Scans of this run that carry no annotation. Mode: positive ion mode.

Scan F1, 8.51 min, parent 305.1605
# LARGE
305.1592; 286.9263; 245.9277; 185.9143; 90.9797
# SMALL
303.1511; 258.8849; 237.0797; 198.1831; 147.1158; 119.9821

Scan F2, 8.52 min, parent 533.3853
# LARGE
533.3776; 531.4091; 531.3682; 529.3630; 293.1841; 277.1418; 234.1239; 203.0983; 177.0888; 147.0308; 141.0913
# SMALL
526.2833; 506.8037; 473.8716; 450.8212; 443.3529; 394.3040; 365.8742; 359.2144; 317.2152; 272.1643; 259.1270; 148.0386; 126.0766

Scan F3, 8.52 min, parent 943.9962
# LARGE
943.9906; 885.5155; 741.4713; 737.5369; 616.3627; 609.2960; 602.3910; 546.3735; 503.3655; 473.3230; 409.1808; 249.1089; 115.0793; 103.1005
# SMALL
941.5985; 941.5334; 860.5662; 775.5773; 700.5111; 629.4319; 592.4412; 588.4268; 548.7361; 518.3805; 500.7598; 430.8066; 423.9922; 293.1451

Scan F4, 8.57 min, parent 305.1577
# LARGE
305.1563; 235.0730
# SMALL
295.2008; 287.9063; 118.9697

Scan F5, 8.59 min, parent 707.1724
# LARGE
707.1736
# SMALL
705.5513; 705.4838; 704.4849; 703.4824; 702.4717; 686.7956; 644.7522; 643.7269; 643.6784; 580.7338; 501.3683; 442.2842; 432.0873; 422.2366; 406.1232; 385.2396; 374.1051; 371.1036; 338.1139; 318.0998; 313.1819; 300.1142; 277.1395; 255.2095; 221.1144; 199.1479; 190.0537

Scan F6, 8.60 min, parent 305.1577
# LARGE
305.1577; 235.1660; 216.1464; 201.1334; 145.0852; 95.0544
# SMALL
303.1784; 262.1701; 249.1311; 231.0871; 208.9074; 180.9151; 141.9818; 117.8523; 116.9732

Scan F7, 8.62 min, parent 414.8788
# LARGE
413.3774; 413.1392; 412.8856; 410.4144; 397.3665; 396.4007; 395.3720; 368.8706; 354.3250; 320.8858; 301.2744; 300.8735; 298.8718; 295.0473; 285.2132; 240.9158; 175.1049; 164.1152; 138.0938; 83.0829

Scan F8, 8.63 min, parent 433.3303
# LARGE
433.3275; 395.3705; 391.9258; 320.8646; 90.9765
# SMALL
431.4400; 431.3019; 431.2646; 408.8066; 405.3402; 399.8325; 394.7030; 389.2226; 387.3167; 384.8456; 371.3417; 368.8694; 322.8637; 308.2633; 307.2591; 300.8854; 226.9497; 185.1321; 177.1313; 167.0648

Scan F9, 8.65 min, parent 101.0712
# LARGE
101.0943; 101.0724; 100.0755
# SMALL
100.9510

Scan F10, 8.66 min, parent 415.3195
# LARGE
415.3190
# SMALL
413.2471; 411.7462; 395.3450; 369.2275; 368.8781; 359.4257; 355.2988; 354.9359; 330.1500; 300.8849; 282.8656; 262.8566; 193.1496; 177.1289

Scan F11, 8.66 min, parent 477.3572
# LARGE
477.3558; 475.3417
# SMALL
474.8968; 474.3638; 442.7525; 438.7565; 422.8189; 420.7728; 403.2569; 395.2064; 338.8755; 299.1828; 297.2802; 297.1635; 240.1828; 218.9404; 97.9924

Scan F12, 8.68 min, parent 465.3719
# LARGE
465.3713
# SMALL
463.4046; 463.3419; 462.3604; 429.3580; 428.8266; 420.7914; 419.7500; 403.3229; 383.3013; 374.7877; 350.8026; 325.1995; 295.2450; 222.9090; 209.1542; 208.1472; 207.1324; 193.1257; 163.0715; 127.0434; 97.0998

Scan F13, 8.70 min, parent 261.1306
# LARGE
261.1290
# SMALL
242.1482; 200.1189; 185.9679

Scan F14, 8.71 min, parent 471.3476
# LARGE
469.3621; 469.3208; 468.4015; 468.2935; 452.7868; 428.3820; 426.7608; 424.7952; 422.8280; 422.7944; 401.8298; 401.2939; 400.8167; 378.3400; 351.3521; 346.8195; 340.8462; 303.8315; 302.8302; 300.7916; 286.8170; 284.8079; 280.2416; 215.1059; 163.9056

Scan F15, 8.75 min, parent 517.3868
# LARGE
517.3898; 515.3716; 235.1266; 233.1159
# SMALL
515.4237; 514.2542; 500.7699; 499.7914; 495.2931; 472.7939; 418.8507; 353.8895; 353.3215; 314.8528; 297.9684; 261.1515; 260.1328; 234.1182; 221.1159; 189.0894

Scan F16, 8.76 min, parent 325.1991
# LARGE
325.2016; 98.9610; 90.9769
# SMALL
281.8990; 279.8394; 261.8969; 184.8978; 159.0916; 159.0599; 158.9581

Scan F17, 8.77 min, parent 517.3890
# LARGE
517.3869; 235.1303; 233.1151
# SMALL
515.3998; 515.3663; 515.0272; 501.4087; 497.3685; 494.9933; 483.8112; 455.3365; 442.8397; 425.7549; 415.3250; 412.7881; 387.2473; 354.9610; 293.2839; 261.1467; 259.1492; 245.1480; 233.1508; 218.9326; 217.1210; 193.1246; 184.8908; 101.0824; 83.0991

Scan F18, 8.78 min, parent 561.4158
# LARGE
561.4122; 559.5138; 559.3903; 559.1360; 558.4200; 523.7307; 450.8110; 429.2904; 405.0234; 306.1707; 305.1727; 279.1537; 278.2106; 277.1440; 233.1171; 205.0816; 183.1019
# SMALL
544.4769; 542.9738; 518.3989; 498.7984; 432.8181; 418.3494; 376.8944; 310.3175; 278.9094; 261.1731; 217.1173

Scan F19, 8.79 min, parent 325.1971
# LARGE
325.2009; 323.1722; 280.9130; 269.1335; 225.1467; 158.9616; 90.9741

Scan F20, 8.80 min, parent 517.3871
# LARGE
517.3871; 235.1289; 233.1141
# SMALL
515.3989; 515.3611; 515.2535; 514.4172; 499.2660; 469.8469; 468.8456; 447.3574; 414.3759; 404.8307; 403.2421; 337.1087; 330.8578; 310.1205; 281.3097; 261.1455; 249.1406; 234.1148; 227.1946; 196.1437; 195.1368; 190.9035; 177.1074; 121.1062; 97.0627

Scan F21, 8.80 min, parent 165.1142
# LARGE
124.0863

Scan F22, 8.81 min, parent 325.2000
# LARGE
325.1984; 282.3146; 158.9671; 115.9649
# SMALL
273.1960; 253.1666; 184.8881; 116.8925; 90.9845

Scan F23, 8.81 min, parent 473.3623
# LARGE
473.3592; 191.1015
# SMALL
471.3183; 453.3645; 439.3697; 430.3924; 426.1428; 424.7892; 422.7910; 384.7605; 361.8290; 322.8729; 321.1837; 309.1842; 304.3233; 95.0855

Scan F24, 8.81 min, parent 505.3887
# LARGE
505.3875; 503.4004; 497.2358; 438.8696; 420.8611; 337.1084; 249.2639; 161.0844
# SMALL
503.3107; 502.0436; 460.8180; 458.8216; 394.8612; 360.8380; 285.7765

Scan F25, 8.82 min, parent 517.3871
# LARGE
517.3881; 515.3496; 515.1238; 470.7997; 390.8458; 342.1977; 331.0759; 235.1290; 233.1114; 195.1356
# SMALL
479.0732; 450.5214; 434.1218; 244.1733; 210.0850

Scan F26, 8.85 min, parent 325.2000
# LARGE
325.1983; 283.9979; 281.9108; 280.9087; 171.9739; 158.9630
# SMALL
323.1937; 286.2020; 229.1404; 178.1565

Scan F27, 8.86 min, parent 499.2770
# LARGE
496.7808; 438.8235; 436.8577; 434.7718; 388.8026; 356.0519; 338.9768; 322.8685; 303.2676; 300.8856; 295.0765; 270.8851; 242.8463; 215.1003; 214.1352; 111.1152

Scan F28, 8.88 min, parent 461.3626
# LARGE
461.3612; 459.4408; 459.3969; 459.3596; 437.2656; 422.7940; 414.9904; 403.2384; 398.7917; 394.7933; 375.0954; 317.1324; 240.9219; 234.1540; 203.1310; 97.1024
# SMALL
455.9488; 402.6862

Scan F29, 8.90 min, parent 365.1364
# LARGE
365.1331; 345.2389; 300.8921; 226.9607
# SMALL
302.8945; 181.0389

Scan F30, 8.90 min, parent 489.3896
# LARGE
489.3952; 487.3835; 487.3461; 486.3507; 446.8370; 398.8656; 379.7826; 376.8932; 352.7741; 285.8116; 280.9117; 278.8969; 244.8865; 242.2214; 234.9170; 227.1777; 206.1221; 123.1103; 109.0659
# SMALL
423.8698; 217.1211

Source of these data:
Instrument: maXis
Run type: blank
Method: C18 reverse phase, ESI positive, maXis
Project: Shiseido skin samples
Keywords: skin, beauty products
